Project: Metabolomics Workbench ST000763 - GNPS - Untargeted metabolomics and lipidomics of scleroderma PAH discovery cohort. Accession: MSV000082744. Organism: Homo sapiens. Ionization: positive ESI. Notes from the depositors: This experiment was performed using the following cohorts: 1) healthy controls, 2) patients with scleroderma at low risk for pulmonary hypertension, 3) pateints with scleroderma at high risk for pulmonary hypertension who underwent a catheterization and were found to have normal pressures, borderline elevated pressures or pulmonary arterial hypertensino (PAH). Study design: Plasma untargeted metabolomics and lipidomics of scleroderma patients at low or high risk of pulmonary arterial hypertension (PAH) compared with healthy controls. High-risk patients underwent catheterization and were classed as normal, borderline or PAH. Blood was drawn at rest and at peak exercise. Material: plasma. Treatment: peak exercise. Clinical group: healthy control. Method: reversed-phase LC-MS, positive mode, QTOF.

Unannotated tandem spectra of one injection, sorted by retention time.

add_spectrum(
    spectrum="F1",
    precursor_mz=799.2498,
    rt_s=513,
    mz_values=[799.2443, 184.0718, 59.0623],
    intensity_values=[1.00, 0.08, 0.02]
)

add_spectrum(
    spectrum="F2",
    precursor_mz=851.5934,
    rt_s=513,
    mz_values=[851.6036, 792.6258, 668.6215, 184.0722, 668.6458, 59.0636, 792.5790, 791.5606, 791.5844],
    intensity_values=[1.00, 0.32, 0.19, 0.07, 0.06, 0.05, 0.04, 0.02, 0.02]
)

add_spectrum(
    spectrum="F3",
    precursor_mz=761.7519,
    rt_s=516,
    mz_values=[644.6319, 184.0728, 662.6392, 761.7449, 744.5556, 264.2683, 278.2825, 185.0759, 310.3101, 626.6257, 337.2727, 308.2933, 339.2878, 282.2751],
    intensity_values=[1.00, 0.53, 0.33, 0.31, 0.13, 0.12, 0.11, 0.09, 0.09, 0.08, 0.07, 0.07, 0.05, 0.04]
)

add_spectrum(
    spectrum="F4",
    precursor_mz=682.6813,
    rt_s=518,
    mz_values=[619.6237, 682.6810, 264.2684, 637.6263, 601.6083, 265.2714, 665.4428, 59.0630, 618.6093, 665.4700, 664.6166],
    intensity_values=[1.00, 0.66, 0.21, 0.20, 0.14, 0.14, 0.10, 0.08, 0.08, 0.06, 0.05]
)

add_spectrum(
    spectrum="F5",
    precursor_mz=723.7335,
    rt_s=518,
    mz_values=[723.7328, 618.6169, 88.1134, 624.6278, 636.6274, 264.2686, 606.6188, 600.6086, 370.3557, 369.3541],
    intensity_values=[1.00, 0.58, 0.28, 0.24, 0.18, 0.11, 0.05, 0.04, 0.04, 0.03]
)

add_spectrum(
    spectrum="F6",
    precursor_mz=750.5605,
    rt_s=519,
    mz_values=[750.5555, 709.3615, 88.1130, 651.6522, 310.3107, 633.6249],
    intensity_values=[1.00, 0.43, 0.07, 0.06, 0.04, 0.02]
)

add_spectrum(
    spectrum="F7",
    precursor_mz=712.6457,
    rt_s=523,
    mz_values=[712.6358, 74.0980, 694.5471, 694.6691, 439.3606, 676.6521, 676.6786, 369.3526, 438.3006, 88.1133, 100.1145, 695.4890, 676.6258, 437.2951],
    intensity_values=[1.00, 0.12, 0.10, 0.08, 0.02, 0.02, 0.02, 0.02, 0.02, 0.01, 0.01, 0.01, 0.01, 0.01]
)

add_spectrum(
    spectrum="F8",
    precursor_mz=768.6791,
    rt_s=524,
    mz_values=[495.4019, 467.3731, 579.5330, 184.0732, 88.1129, 627.5319, 361.2704, 310.3126, 709.5205, 341.3011, 706.6252, 627.5511, 282.2774, 751.6469, 308.3032],
    intensity_values=[1.00, 0.86, 0.78, 0.48, 0.19, 0.18, 0.12, 0.11, 0.10, 0.07, 0.06, 0.06, 0.05, 0.05, 0.04]
)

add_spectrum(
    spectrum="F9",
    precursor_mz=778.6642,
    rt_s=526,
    mz_values=[778.6614, 743.6205, 473.3286, 221.0464, 761.6346, 725.6133, 461.2915, 489.3210, 491.3419],
    intensity_values=[1.00, 0.79, 0.21, 0.15, 0.07, 0.06, 0.06, 0.04, 0.03]
)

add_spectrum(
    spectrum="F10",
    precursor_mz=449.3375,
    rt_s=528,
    mz_values=[449.3374, 59.0629, 366.1884, 350.3405, 348.1750, 100.1104],
    intensity_values=[1.00, 0.58, 0.05, 0.03, 0.03, 0.02]
)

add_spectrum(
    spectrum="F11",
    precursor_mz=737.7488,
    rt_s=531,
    mz_values=[737.7495, 632.6341, 88.1137, 650.6434, 264.2694, 614.6246],
    intensity_values=[1.00, 0.72, 0.36, 0.26, 0.15, 0.07]
)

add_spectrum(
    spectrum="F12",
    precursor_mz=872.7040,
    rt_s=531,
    mz_values=[872.7079, 184.0733, 385.3107, 599.2947, 247.2413, 357.3129, 812.5944, 812.5558, 812.6293, 672.6102, 238.0466, 813.5535],
    intensity_values=[1.00, 0.12, 0.10, 0.05, 0.01, 0.01, 0.01, 0.01, 0.01, 0.01, 0.01, 0.01]
)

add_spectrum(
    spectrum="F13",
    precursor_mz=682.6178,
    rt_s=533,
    mz_values=[682.6079, 385.3449, 367.3351, 665.4609, 664.6648, 523.4779, 609.3880, 647.5808, 255.2077, 283.2407, 647.6107, 257.2242, 219.2172, 665.5709, 646.6533, 201.1646, 203.1790, 437.3743],
    intensity_values=[1.00, 0.33, 0.20, 0.14, 0.07, 0.05, 0.04, 0.04, 0.04, 0.04, 0.04, 0.03, 0.02, 0.02, 0.02, 0.02, 0.02, 0.02]
)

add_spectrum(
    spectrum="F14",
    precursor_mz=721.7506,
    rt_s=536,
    mz_values=[721.7528, 634.6469, 88.1134, 580.5377, 616.6398, 397.2746, 658.6502, 266.2841, 451.2188, 370.3545, 416.3213, 676.6711],
    intensity_values=[1.00, 0.43, 0.31, 0.10, 0.07, 0.05, 0.04, 0.03, 0.02, 0.02, 0.02, 0.02]
)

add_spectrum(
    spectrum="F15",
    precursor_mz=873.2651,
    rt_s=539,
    mz_values=[873.2655, 184.0736, 786.6084, 785.5547, 59.0602, 788.5323],
    intensity_values=[1.00, 0.20, 0.04, 0.04, 0.03, 0.01]
)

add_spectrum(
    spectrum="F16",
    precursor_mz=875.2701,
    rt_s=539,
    mz_values=[875.2723, 787.6032, 59.0619, 184.0720, 601.5183, 788.6083, 788.6271, 825.5424, 816.7053, 810.6281, 787.5854, 787.6349, 836.1688],
    intensity_values=[1.00, 0.09, 0.07, 0.06, 0.05, 0.04, 0.04, 0.02, 0.02, 0.02, 0.02, 0.02, 0.01]
)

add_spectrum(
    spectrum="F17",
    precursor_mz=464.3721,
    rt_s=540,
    mz_values=[464.3776, 74.0995, 381.2169, 377.2517, 431.0839, 88.1133, 434.8263, 447.1148, 446.3222, 404.1475, 343.0039, 100.1135],
    intensity_values=[1.00, 0.76, 0.17, 0.10, 0.06, 0.06, 0.05, 0.04, 0.04, 0.04, 0.04, 0.03]
)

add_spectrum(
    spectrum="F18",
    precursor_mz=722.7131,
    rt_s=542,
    mz_values=[722.7125, 59.0632, 623.6531, 369.3519, 646.6459, 704.6959, 607.5711, 425.3641, 704.6677, 605.6460, 664.6645, 579.5358, 522.5214, 264.2678, 705.5439, 423.3537, 705.6103, 720.3981],
    intensity_values=[1.00, 0.09, 0.05, 0.04, 0.04, 0.03, 0.02, 0.01, 0.01, 0.01, 0.01, 0.01, 0.01, 0.01, 0.01, 0.01, 0.01, 0.01]
)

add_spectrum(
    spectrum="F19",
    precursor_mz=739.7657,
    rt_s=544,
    mz_values=[739.7569, 652.6568, 88.1134, 634.6382, 648.6612, 704.5819, 100.1137, 722.6661, 647.6544, 74.0974, 59.0628, 302.3057, 284.3012, 368.3903, 433.2664],
    intensity_values=[1.00, 0.59, 0.22, 0.09, 0.07, 0.07, 0.06, 0.05, 0.05, 0.04, 0.04, 0.03, 0.03, 0.03, 0.03]
)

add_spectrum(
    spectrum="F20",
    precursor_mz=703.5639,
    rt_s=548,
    mz_values=[703.5684, 615.4761, 184.0729, 685.5498, 335.2210, 614.4663, 686.5496, 247.1298, 632.4850, 317.2062, 599.4498, 563.4526, 662.3770],
    intensity_values=[1.00, 0.12, 0.12, 0.09, 0.03, 0.02, 0.02, 0.02, 0.02, 0.01, 0.01, 0.01, 0.01]
)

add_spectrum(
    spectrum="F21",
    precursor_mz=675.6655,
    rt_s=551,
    mz_values=[640.6260, 360.3513, 642.6668, 675.6631, 658.6376],
    intensity_values=[1.00, 0.33, 0.14, 0.08, 0.06]
)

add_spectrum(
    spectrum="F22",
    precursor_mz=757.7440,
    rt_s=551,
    mz_values=[757.7427, 100.1137, 697.5850, 83.0874, 337.2424],
    intensity_values=[1.00, 0.56, 0.07, 0.04, 0.02]
)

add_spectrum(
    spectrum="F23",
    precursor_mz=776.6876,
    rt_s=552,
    mz_values=[640.6370, 675.6450, 360.3512, 776.6869, 658.6468, 716.4590, 716.5600, 675.6939, 759.7266, 577.5478, 385.2723, 88.1134, 118.0867, 716.5364, 184.0718, 680.6265, 675.6719],
    intensity_values=[1.00, 0.20, 0.17, 0.17, 0.15, 0.13, 0.12, 0.11, 0.06, 0.05, 0.05, 0.05, 0.04, 0.04, 0.04, 0.04, 0.04]
)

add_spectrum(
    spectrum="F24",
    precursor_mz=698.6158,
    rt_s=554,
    mz_values=[698.6213, 537.4863, 439.3771, 425.3613, 509.4555, 411.3460, 481.4272, 453.3881, 523.4717, 495.4403, 383.3641],
    intensity_values=[1.00, 0.38, 0.28, 0.26, 0.09, 0.07, 0.05, 0.05, 0.02, 0.02, 0.02]
)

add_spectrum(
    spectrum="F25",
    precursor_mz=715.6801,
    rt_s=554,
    mz_values=[715.6740, 59.0631, 697.6822, 680.6165, 445.2078, 282.2767, 697.5834, 184.0711, 165.0882, 369.3498],
    intensity_values=[1.00, 0.15, 0.11, 0.11, 0.09, 0.09, 0.08, 0.06, 0.05, 0.04]
)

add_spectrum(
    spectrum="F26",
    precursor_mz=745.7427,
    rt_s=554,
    mz_values=[88.0774, 88.1135, 687.5701, 184.0740, 70.0686, 646.5968],
    intensity_values=[1.00, 0.96, 0.15, 0.14, 0.06, 0.06]
)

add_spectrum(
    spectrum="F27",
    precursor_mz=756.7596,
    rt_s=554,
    mz_values=[696.5826, 337.2411, 100.1127, 184.0745, 397.2999],
    intensity_values=[1.00, 0.61, 0.33, 0.08, 0.04]
)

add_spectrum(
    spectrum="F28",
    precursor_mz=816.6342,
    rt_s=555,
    mz_values=[756.6030, 184.0727, 696.5828, 754.5466, 337.2473],
    intensity_values=[1.00, 0.20, 0.19, 0.07, 0.07]
)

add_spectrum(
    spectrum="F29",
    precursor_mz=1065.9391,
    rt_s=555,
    mz_values=[391.2827, 640.6255, 1065.9257, 675.6599, 698.5148, 1048.8618, 149.0232, 184.0747, 282.2769, 726.5426, 669.6031, 1048.8289, 279.1530, 310.3136, 978.7356, 780.5728, 639.6351, 167.0379],
    intensity_values=[1.00, 0.87, 0.51, 0.39, 0.23, 0.20, 0.17, 0.16, 0.16, 0.14, 0.13, 0.11, 0.07, 0.07, 0.06, 0.06, 0.05, 0.04]
)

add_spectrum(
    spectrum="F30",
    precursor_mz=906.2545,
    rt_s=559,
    mz_values=[906.2544, 429.0888, 355.0706, 341.0182, 281.0517, 221.0837, 503.1043, 889.2275, 295.1026, 415.0389, 266.9977, 207.0329, 369.1220],
    intensity_values=[1.00, 0.17, 0.11, 0.05, 0.04, 0.03, 0.02, 0.01, 0.01, 0.01, 0.01, 0.01, 0.01]
)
